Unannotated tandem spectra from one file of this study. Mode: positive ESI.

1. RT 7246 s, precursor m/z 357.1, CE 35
# Mass	I
230.0	62
267.2	112
269.0	374
271.1	65
281.1	97
282.9	82
284.8	223
286.0	231
287.0	999
300.4	68
301.1	266
302.8	72
308.6	64
313.1	82
313.9	90
315.0	239
315.9	213
327.9	77
328.9	110
333.7	169
338.3	221
339.2	482
340.1	125
344.8	79
348.0	155
349.4	87
351.4	103
357.0	379

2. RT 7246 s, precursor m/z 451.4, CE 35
# Mass	I
331.3	145
339.1	62
377.2	97
387.2	679
395.2	999
433.3	588

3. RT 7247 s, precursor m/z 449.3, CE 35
# Mass	I
337.2	88
393.2	999
433.2	22

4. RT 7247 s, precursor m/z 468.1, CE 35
# Mass	I
211.9	142
311.4	300
351.5	138
353.4	113
355.2	99
377.9	314
393.4	132
397.7	120
408.9	112
410.0	140
411.1	353
412.2	999
418.6	176
424.1	154
425.4	112
426.3	109
427.0	168
445.0	102
449.5	359
450.3	639
451.2	241
456.1	227
457.3	153
458.7	172
459.5	277
462.6	109
465.3	143
467.8	328

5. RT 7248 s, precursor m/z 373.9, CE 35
# Mass	I
187.1	200
227.1	130
242.9	163
245.0	116
280.9	164
285.0	138
288.1	234
299.4	267
300.6	125
301.9	133
303.2	124
307.0	134
309.2	292
313.2	179
316.3	115
317.8	158
328.6	129
329.4	119
331.9	194
332.9	135
349.7	268
350.8	335
355.3	999
356.3	690
357.1	480
359.7	127
365.0	123
373.5	390

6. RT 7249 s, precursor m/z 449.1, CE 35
# Mass	I
337.1	204
393.2	999
434.1	21
449.2	23

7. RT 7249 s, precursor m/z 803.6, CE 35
# Mass	I
346.2	156
387.3	137
457.5	181
493.3	160
502.9	185
554.0	147
604.5	192
654.9	226
704.3	126
710.0	216
724.7	178
726.7	305
728.4	124
739.1	156
740.8	159
743.7	191
747.6	178
761.3	161
762.3	364
763.2	201
776.1	125
785.5	837
786.5	401
788.1	999
788.8	495
791.5	223
794.5	391
800.2	209

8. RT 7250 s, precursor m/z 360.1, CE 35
# Mass	I
205.7	287
233.2	201
234.0	673
240.0	415
244.1	541
266.2	398
274.0	222
284.0	654
288.0	247
289.8	249
298.0	181
300.2	350
302.4	564
303.8	506
305.4	234
315.3	263
316.2	999
317.0	289
319.2	263
320.1	234
331.8	878
336.7	441
341.4	736
342.3	931
350.3	415
350.9	278
357.2	384
359.9	706

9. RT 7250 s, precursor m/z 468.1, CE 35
# Mass	I
279.9	62
292.0	53
297.0	74
311.3	161
320.3	59
327.3	58
335.7	56
340.2	48
349.4	87
355.1	63
358.3	59
394.1	73
404.4	66
407.9	50
409.0	68
411.2	757
412.1	244
423.2	93
424.4	139
425.9	57
426.7	84
440.0	58
443.7	67
444.7	129
445.8	50
449.9	999
450.8	145
459.0	230

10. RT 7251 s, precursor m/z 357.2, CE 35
# Mass	I
201.1	82
219.1	75
243.1	68
253.1	74
266.9	84
269.1	362
270.8	161
283.3	96
284.8	406
286.2	180
287.0	999
293.2	159
296.9	290
298.6	65
301.1	216
312.1	70
312.9	302
314.9	177
316.1	174
333.7	131
339.1	250
341.6	121
344.9	178
346.7	117
348.0	77
354.2	95
355.6	61
357.2	131

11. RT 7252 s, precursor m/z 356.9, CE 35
# Mass	I
265.2	91
266.0	64
267.2	95
268.1	380
269.1	188
282.2	97
283.0	74
284.9	565
286.0	999
286.9	502
294.3	73
296.1	276
297.1	98
301.1	87
312.0	130
312.9	107
314.1	111
315.1	155
328.0	155
329.1	77
331.8	75
332.8	142
338.2	315
339.0	288
340.1	98
348.1	96
354.0	86
356.7	175

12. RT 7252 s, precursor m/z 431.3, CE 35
# Mass	I
208.9	175
210.6	74
311.3	159
312.8	43
318.4	74
319.1	358
320.4	152
321.0	999
322.0	59
341.0	84
342.5	147
343.3	130
355.0	109
358.6	51
359.8	206
360.7	389
363.9	47
371.2	66
373.5	51
386.9	60
388.8	61
390.1	109
408.7	49
413.2	816
414.4	71
415.8	56
419.0	50
421.6	97

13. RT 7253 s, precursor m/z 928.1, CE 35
# Mass	I
479.5	452
507.1	270
549.4	231
570.4	340
601.7	246
666.2	260
692.7	232
697.7	999
703.3	682
742.5	132
761.4	380
781.7	160
788.3	203
801.1	579
806.6	352
808.0	614
811.4	715
837.6	816
840.0	253
845.6	153
854.1	563
857.5	288
863.2	113
866.8	291
879.3	845
909.9	914
910.9	231
912.5	224

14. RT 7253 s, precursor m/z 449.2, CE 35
# Mass	I
337.2	122
393.1	999

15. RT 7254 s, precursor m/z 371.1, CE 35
# Mass	I
227.1	215
231.1	88
261.1	67
262.6	71
296.1	200
299.2	83
300.0	79
307.2	92
310.3	121
311.1	68
313.2	81
315.1	999
327.3	187
328.2	210
329.2	147
330.0	122
342.9	235
343.8	84
347.7	444
352.4	520
353.1	625
354.5	117
355.2	311
358.4	76
360.9	116
361.7	92
362.3	66
370.8	344

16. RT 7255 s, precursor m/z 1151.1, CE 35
# Mass	I
625.9	47
650.6	177
764.9	173
835.5	33
876.4	999
877.1	336
952.5	268
959.6	210
960.5	103
988.3	61
991.1	149
1011.3	374
1035.3	358
1037.8	280
1063.0	260
1076.6	346
1086.9	210
1134.7	179

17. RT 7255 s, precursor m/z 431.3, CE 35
# Mass	I
208.9	111
210.8	57
288.8	53
303.1	58
309.2	56
311.3	111
319.0	594
320.9	999
321.9	86
341.1	176
342.1	45
343.0	196
357.2	53
358.5	103
359.7	118
360.7	447
367.0	91
371.1	71
387.1	96
388.2	63
390.0	60
391.1	63
407.7	113
413.2	585
414.1	93
415.8	58
419.1	77
429.1	89

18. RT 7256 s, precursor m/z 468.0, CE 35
# Mass	I
310.2	41
311.2	33
325.4	32
355.2	35
377.9	49
394.2	50
395.2	44
396.1	38
396.8	29
407.8	27
411.2	887
412.1	62
415.0	35
422.1	37
424.3	27
425.9	73
426.9	41
443.9	77
444.6	50
446.0	31
449.5	273
450.2	999
451.2	43
452.8	26
458.5	96
459.3	32
463.0	35
468.3	27

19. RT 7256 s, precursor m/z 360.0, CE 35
# Mass	I
188.0	281
206.2	205
233.9	539
239.9	234
244.1	192
246.9	156
257.6	186
262.0	197
268.7	154
269.9	253
284.2	759
298.5	165
303.3	196
304.1	306
306.0	168
315.4	208
316.1	838
317.0	177
318.9	175
332.1	355
334.2	189
336.8	427
340.1	206
341.2	422
342.2	999
347.8	302
354.4	164
360.2	346

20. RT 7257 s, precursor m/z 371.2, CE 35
# Mass	I
171.1	82
226.7	65
231.2	62
258.7	111
259.7	55
260.8	55
282.9	62
284.7	77
295.5	63
296.9	60
301.0	51
311.2	76
312.1	62
313.6	52
315.1	999
327.2	191
327.9	73
329.9	182
342.6	92
347.7	337
353.2	641
354.4	68
355.1	571
361.0	55
362.6	53
364.7	54
366.2	93
370.8	767

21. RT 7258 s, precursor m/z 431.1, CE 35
# Mass	I
209.0	89
210.8	78
310.2	147
311.2	253
312.3	57
313.3	94
318.2	57
319.0	429
320.9	999
341.1	95
342.2	53
343.1	196
355.2	86
357.6	85
358.9	85
360.0	167
360.9	408
367.2	59
369.6	65
370.4	77
371.3	89
373.8	56
389.7	81
407.8	102
413.1	944
414.1	91
415.3	57
430.8	168

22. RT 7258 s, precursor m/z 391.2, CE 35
# Mass	I
148.9	411
175.0	124
190.8	179
247.1	155
259.1	130
273.0	157
279.0	129
298.0	214
307.7	142
317.0	117
319.0	173
319.8	163
324.0	147
329.1	163
331.6	234
333.5	276
335.0	400
345.4	147
346.4	308
347.3	121
348.1	124
348.9	178
350.0	509
362.8	147
368.0	353
373.2	999
374.3	227
382.5	133

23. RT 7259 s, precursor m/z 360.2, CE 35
# Mass	I
232.9	144
233.9	480
240.1	814
243.2	265
244.1	311
266.2	112
270.1	160
272.1	132
284.1	583
284.8	149
286.1	337
288.0	141
289.3	186
290.1	142
296.0	379
301.4	230
303.3	142
304.1	470
316.0	687
316.9	121
318.2	278
319.1	119
331.9	385
336.3	174
337.0	549
342.1	999
354.8	117
360.0	798

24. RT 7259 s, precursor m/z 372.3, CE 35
# Mass	I
163.2	116
229.0	118
241.1	139
252.2	200
284.1	387
287.8	137
298.3	321
299.3	237
310.0	140
310.8	140
312.1	479
314.2	297
315.2	148
316.2	434
326.9	116
328.0	521
330.9	386
331.8	116
343.6	130
345.9	149
348.9	988
354.2	999
355.2	361
356.1	528
360.7	120
362.6	555
366.5	295
370.2	151

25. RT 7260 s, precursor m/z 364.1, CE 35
# Mass	I
189.0	115
244.0	265
245.9	113
274.1	165
276.6	281
282.0	110
287.3	112
288.0	131
289.7	277
291.1	123
292.2	155
294.2	111
295.0	145
300.1	212
302.1	155
303.8	138
304.6	214
306.1	424
319.2	119
320.1	999
321.0	218
336.0	461
336.7	139
340.8	390
346.3	840
347.2	197
349.8	118
355.6	122

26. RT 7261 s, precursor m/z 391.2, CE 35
# Mass	I
148.9	524
247.1	277
263.0	270
264.1	246
275.1	444
278.7	230
300.8	762
303.0	242
319.0	233
325.6	219
327.2	205
331.1	557
333.0	289
346.3	209
347.0	260
348.3	251
349.0	353
349.9	613
363.0	396
367.7	999
372.9	905
373.7	585
374.4	225
376.9	828
382.0	297
383.6	221
386.2	321
390.9	806

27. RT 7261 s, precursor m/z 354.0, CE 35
# Mass	I
148.8	112
227.2	198
264.1	155
266.2	132
276.2	134
279.1	141
280.0	171
282.1	162
283.1	548
284.1	112
285.2	116
289.9	168
294.2	309
301.6	129
309.8	163
312.0	238
313.1	630
315.9	160
327.0	148
328.0	155
329.8	203
330.8	398
335.4	999
336.2	600
337.1	288
344.9	357
350.4	198
354.0	256

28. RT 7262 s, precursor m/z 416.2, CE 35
# Mass	I
118.9	999
119.9	241
126.9	109
132.9	181
133.9	47
144.9	37
150.9	37
217.2	23
247.0	87
248.1	21
251.1	25
259.1	41
277.0	175
278.1	55
279.1	47
295.0	352
296.1	109
328.1	43
344.6	22
345.9	38
359.2	184
360.3	90
371.2	93
392.6	27
397.3	45
398.3	80
399.2	24
416.0	21

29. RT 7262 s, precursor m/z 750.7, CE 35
# Mass	I
240.3	124
308.2	124
315.3	154
353.2	286
354.3	236
371.3	125
388.4	154
422.4	221
439.4	113
440.3	227
450.2	133
457.3	118
467.3	387
468.2	412
475.5	651
476.4	154
485.3	504
508.3	166
508.9	153
565.3	490
622.1	310
656.9	190
661.6	518
665.6	999
732.9	286
733.6	263
738.7	270
741.4	109

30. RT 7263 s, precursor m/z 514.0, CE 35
# Mass	I
206.0	275
248.0	199
256.3	101
257.2	111
258.2	108
260.0	200
274.1	300
289.8	108
304.1	278
333.4	111
334.1	285
371.4	143
380.0	999
382.2	159
387.0	105
398.9	116
422.5	115
440.2	142
453.3	270
454.7	133
468.2	246
471.4	161
488.7	102
494.9	112
495.5	222
496.4	229
498.8	135
501.9	120

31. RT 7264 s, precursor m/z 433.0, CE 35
# Mass	I
208.7	46
210.9	70
242.4	28
312.3	35
318.1	30
319.1	50
321.0	476
323.0	337
342.3	42
351.0	37
357.4	26
361.0	54
362.1	30
362.8	24
365.0	48
372.1	40
376.4	41
377.2	104
387.2	26
388.1	34
388.9	57
390.0	32
409.8	31
413.9	72
415.1	999
421.1	31
424.6	32
432.7	68

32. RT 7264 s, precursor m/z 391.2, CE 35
# Mass	I
148.9	598
273.0	165
278.9	186
303.1	116
316.8	329
318.0	130
318.8	131
319.7	171
320.8	144
329.5	127
330.7	148
333.0	362
335.0	183
336.1	133
347.2	473
348.0	149
349.0	174
350.1	297
353.1	120
363.3	140
366.3	177
367.8	541
372.7	446
373.5	999
379.3	134
381.7	324
382.8	212
385.8	117

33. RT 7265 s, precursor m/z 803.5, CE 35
# Mass	I
345.2	46
353.0	47
373.2	32
461.4	62
493.2	31
495.5	26
499.5	32
534.4	38
552.3	26
583.3	77
631.6	41
632.4	48
651.9	144
657.9	49
673.0	41
690.1	67
697.1	71
723.9	34
731.1	161
733.7	48
741.5	270
758.1	40
760.1	46
785.3	368
786.3	999
792.7	314
794.5	73
803.5	120

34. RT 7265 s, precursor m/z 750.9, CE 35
# Mass	I
240.2	141
308.1	98
315.3	129
353.1	200
354.2	258
371.2	118
388.2	119
422.3	153
440.5	229
450.2	201
457.3	176
467.2	356
468.3	332
469.2	101
475.4	645
485.4	504
486.4	125
508.6	318
565.6	410
621.8	144
622.6	109
657.3	111
661.5	477
662.5	182
665.7	999
732.9	286
733.8	106
738.8	107

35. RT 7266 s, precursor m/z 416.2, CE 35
# Mass	I
118.9	999
120.0	423
127.0	134
132.9	159
134.0	50
151.1	38
247.0	58
248.2	38
260.0	34
277.0	133
277.9	59
279.1	62
280.1	36
295.0	324
296.1	217
328.0	34
345.9	37
356.4	43
359.1	178
360.2	291
371.2	139
372.8	44
374.1	39
392.7	88
397.3	47
398.2	151
399.2	37
415.9	63

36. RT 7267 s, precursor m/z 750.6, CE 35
# Mass	I
240.1	97
257.9	93
315.2	101
353.1	255
354.3	229
355.2	123
371.4	144
388.3	147
422.2	162
440.3	251
450.4	141
457.4	107
467.3	275
468.4	551
475.4	638
485.4	484
508.3	141
565.5	502
622.1	282
656.7	123
661.5	487
662.4	89
665.7	999
666.8	94
732.2	135
732.9	169
733.6	234
738.4	138

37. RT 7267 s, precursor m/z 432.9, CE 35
# Mass	I
209.1	47
211.0	81
261.0	33
284.1	41
287.9	46
304.1	32
305.3	29
312.2	57
319.0	30
321.0	393
323.0	342
342.3	46
343.1	32
344.4	35
354.2	51
356.1	44
358.2	74
359.2	32
360.0	47
361.1	36
361.8	36
372.2	93
377.2	63
389.8	57
391.2	34
408.8	29
414.7	567
415.3	999

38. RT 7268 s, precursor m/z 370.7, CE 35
# Mass	I
227.2	253
242.0	93
250.1	116
255.7	86
258.0	104
282.2	90
296.1	210
299.2	155
300.2	87
310.2	580
311.5	115
314.2	114
315.1	357
325.2	136
326.1	182
327.2	159
328.2	451
329.1	235
330.0	126
345.0	128
346.6	398
347.7	229
349.3	87
352.1	999
353.1	578
355.2	156
358.4	83
370.9	141

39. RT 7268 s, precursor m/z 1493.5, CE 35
# Mass	I
544.9	180
560.9	207
590.6	125
810.6	156
841.3	209
1046.6	169
1256.6	80
1314.2	999
1356.3	423
1475.1	232

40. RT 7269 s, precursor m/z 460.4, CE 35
# Mass	I
281.1	30
295.1	59
323.8	21
330.6	22
331.8	39
348.1	34
370.0	37
386.6	39
392.8	47
400.2	45
415.2	999
416.1	23
419.0	47
436.7	24
442.1	156
443.4	38
448.6	34
451.1	66
453.4	24

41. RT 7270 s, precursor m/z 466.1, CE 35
# Mass	I
230.5	45
290.8	50
331.4	40
350.2	50
352.4	51
360.8	37
375.7	58
380.6	102
383.5	46
391.2	65
392.2	87
398.4	72
402.3	48
404.2	56
405.4	83
406.1	77
407.5	87
409.2	152
410.1	86
422.3	50
437.7	101
442.8	100
447.3	282
448.4	255
449.3	999
451.1	54
456.5	106
457.2	91

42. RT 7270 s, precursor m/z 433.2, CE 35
# Mass	I
209.0	92
210.9	136
240.9	33
271.1	31
301.3	52
304.9	34
318.9	140
321.0	999
322.9	637
324.0	33
351.1	32
358.0	33
361.2	90
362.7	55
366.9	51
377.1	170
390.1	34
404.3	44
405.0	32
407.0	32
409.9	36
415.0	140
416.3	62
420.2	62
421.5	42
423.7	64
424.6	49
433.4	40

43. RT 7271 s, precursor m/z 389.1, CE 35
# Mass	I
233.8	170
261.1	165
271.0	285
273.0	160
313.0	239
315.2	157
316.1	191
317.3	164
318.3	239
321.0	174
325.2	380
329.4	230
331.6	579
332.5	220
345.1	288
346.0	247
347.1	164
348.0	377
360.7	279
361.8	243
365.9	719
369.6	169
370.6	999
371.5	684
374.0	336
379.9	285
384.6	180
389.0	476

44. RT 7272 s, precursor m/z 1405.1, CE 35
# Mass	I
469.6	128
492.5	101
534.5	274
582.1	78
631.4	191
636.4	90
741.6	272
785.6	102
870.6	222
877.6	511
879.7	63
906.9	181
929.1	232
932.8	135
976.2	63
999.6	112
1018.0	999
1020.6	356
1046.1	93
1078.3	115
1119.3	347
1201.0	224
1202.1	82
1234.1	557
1320.1	83
1340.9	116
1343.0	217
1343.7	251

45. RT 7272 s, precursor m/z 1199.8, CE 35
# Mass	I
713.3	127
779.7	659
798.0	593
826.8	218
903.8	262
958.1	341
973.7	570
991.3	377
1107.1	262
1112.9	177
1127.3	128
1136.3	511
1180.9	112
1181.7	92
1182.9	999

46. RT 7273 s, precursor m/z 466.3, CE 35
# Mass	I
336.0	21
406.1	26
421.5	34
448.2	136
449.1	999
456.1	21

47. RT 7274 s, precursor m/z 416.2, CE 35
# Mass	I
118.9	999
119.9	373
126.9	93
132.9	150
133.9	56
150.8	43
247.0	78
247.9	34
259.2	34
277.1	135
278.0	53
279.1	28
280.2	31
295.1	313
296.1	199
340.4	27
344.0	27
345.9	43
356.2	38
359.2	235
360.2	283
371.2	91
375.0	27
392.7	30
397.3	46
398.1	132
399.3	58
416.0	70

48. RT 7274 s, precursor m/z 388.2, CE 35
# Mass	I
216.0	126
242.9	87
244.0	114
261.9	143
264.0	96
272.2	161
281.4	100
298.0	164
312.0	262
314.1	144
315.9	206
321.0	117
328.0	243
329.1	105
330.2	123
331.2	119
332.1	246
344.1	201
345.8	148
347.1	228
360.9	94
364.8	478
369.4	269
370.1	999
371.0	299
376.2	158
379.8	99
388.0	490

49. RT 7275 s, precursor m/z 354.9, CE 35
# Mass	I
266.9	210
269.0	57
283.0	30
284.9	999
294.3	34
295.4	27
301.2	26
311.0	30
313.1	39
314.0	25
326.9	143
331.0	28
331.8	53
336.2	80
337.2	139
339.0	40
343.3	27
345.8	41
352.0	23
354.9	130

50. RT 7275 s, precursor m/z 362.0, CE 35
# Mass	I
147.0	232
213.9	146
245.3	144
246.1	151
248.8	122
286.0	145
287.7	296
289.8	394
297.5	202
301.2	126
302.1	180
306.0	260
316.9	250
317.9	999
318.9	347
320.9	132
324.2	143
333.9	136
334.8	268
335.7	230
336.7	307
338.9	229
343.2	385
344.3	516
347.2	282
352.4	152
355.9	196
361.9	590

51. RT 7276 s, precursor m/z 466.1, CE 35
# Mass	I
296.3	155
319.1	170
320.1	131
333.4	119
336.3	141
376.1	270
387.4	124
391.7	199
393.8	291
394.9	193
395.6	200
402.4	164
406.4	260
409.3	445
410.2	194
422.5	212
424.5	393
425.3	302
442.8	365
447.5	830
448.5	939
449.3	999
450.6	284
455.6	358
456.6	342
460.1	139
461.3	150
465.7	498
